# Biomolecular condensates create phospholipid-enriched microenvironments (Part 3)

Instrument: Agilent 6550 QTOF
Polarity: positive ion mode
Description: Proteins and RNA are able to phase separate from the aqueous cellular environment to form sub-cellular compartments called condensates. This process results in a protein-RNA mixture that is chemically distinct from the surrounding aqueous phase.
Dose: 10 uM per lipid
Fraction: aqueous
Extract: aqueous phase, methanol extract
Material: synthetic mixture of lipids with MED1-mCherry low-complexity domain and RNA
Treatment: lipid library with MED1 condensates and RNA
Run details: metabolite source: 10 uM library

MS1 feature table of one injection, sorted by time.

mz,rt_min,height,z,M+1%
808.622,2.05,1.4e4,-,-
356.318,2.05,1.4e4,-,-
215.128,2.05,1.3e4,-,-
197.118,2.05,1.3e4,-,-
385.328,2.05,1.3e4,-,-
427.377,2.05,1.3e4,-,-
318.227,2.05,1.2e4,-,-
240.161,2.05,1.1e4,-,-
207.065,2.06,3.0e4,-,-
289.140,2.06,2.9e4,-,-
326.201,2.06,2.8e4,-,-
327.289,2.06,2.7e4,-,-
354.285,2.06,2.4e4,-,-
309.171,2.06,2.1e4,-,-
355.321,2.06,2.1e4,-,-
267.229,2.06,1.9e4,-,-
323.185,2.06,1.9e4,-,-
732.546,2.06,1.7e4,-,-
169.087,2.06,1.4e4,-,-
273.221,2.06,1.1e4,-,-
323.295,2.06,1.1e4,-,-
298.244,2.06,1.1e4,-,-
300.219,2.06,9.8e3,-,-
795.638,2.06,9.2e3,-,-
313.236,2.08,2.8e4,-,-
934.639,2.08,2.2e4,1,60
173.083,2.08,2.1e4,-,-
327.254,2.08,2.1e4,-,-
355.231,2.08,1.9e4,-,-
369.336,2.08,1.9e4,-,-
328.287,2.08,1.7e4,-,-
223.168,2.08,1.5e4,-,-
163.075,2.08,1.3e4,-,-
155.070,2.08,1.3e4,-,-
309.280,2.08,1.2e4,-,-
399.346,2.08,1.2e4,-,-
413.362,2.08,1.1e4,-,-
771.570,2.08,1.1e4,-,-
179.107,2.08,1.0e4,-,-
284.228,2.08,9.1e3,-,-
249.185,2.10,2.3e4,-,-
382.989,2.10,1.2e4,-,-
411.383,2.10,1.1e4,-,-
367.320,2.10,1.1e4,-,-
256.157,2.10,1.1e4,-,-
312.255,2.10,9.2e3,-,-
461.363,2.11,2.2e4,-,-
218.104,2.11,2.0e4,-,-
389.973,2.11,1.3e4,-,-
357.298,2.11,1.3e4,-,-
385.332,2.11,1.3e4,-,-
250.137,2.11,1.2e4,-,-
262.105,2.11,1.1e4,-,-
138.092,2.11,9.7e3,-,-
825.621,2.11,9.0e3,-,-
675.466,2.13,3.4e4,1,27
367.991,2.13,2.4e4,-,-
341.196,2.13,1.7e4,-,-
267.123,2.13,1.5e4,-,-
584.416,2.13,1.0e4,-,-
395.387,2.13,9.3e3,-,-
177.089,2.13,8.3e3,-,-
585.430,2.15,3.1e4,-,-
259.193,2.15,1.1e4,-,-
337.317,2.15,1.1e4,-,-
425.399,2.15,9.1e3,-,-
439.413,2.15,8.1e3,-,-
317.056,2.16,3.1e4,-,-
302.241,2.16,2.0e4,-,-
537.419,2.16,1.1e4,-,-
701.560,2.16,1.1e4,-,-
678.479,2.16,9.9e3,-,-
599.410,2.16,9.5e3,-,-
344.281,2.18,1.4e4,-,-
281.201,2.18,1.3e4,-,-
686.544,2.18,1.2e4,-,-
229.196,2.18,1.1e4,-,-
588.476,2.18,1.1e4,-,-
461.865,2.18,1.1e4,-,-
171.136,2.19,1.7e4,-,-
586.436,2.19,1.5e4,-,-
414.286,2.19,1.2e4,-,-
285.134,2.19,1.1e4,-,-
393.058,2.19,1.1e4,-,-
602.456,2.19,1.0e4,-,-
202.107,2.19,1.0e4,-,-
224.165,2.21,1.6e4,-,-
158.082,2.21,1.6e4,-,-
347.016,2.21,1.1e4,-,-
269.976,2.21,9.2e3,-,-
604.472,2.23,1.8e4,1,44
672.526,2.23,9.1e3,-,-
614.571,2.23,8.4e3,-,-
64.015,2.24,1.3e4,-,-
417.961,2.24,1.2e4,-,-
261.169,2.24,1.0e4,-,-
100.075,2.26,2.0e4,-,-
318.087,2.26,1.5e4,-,-
252.160,2.26,8.8e3,-,-
229.178,2.26,8.6e3,-,-
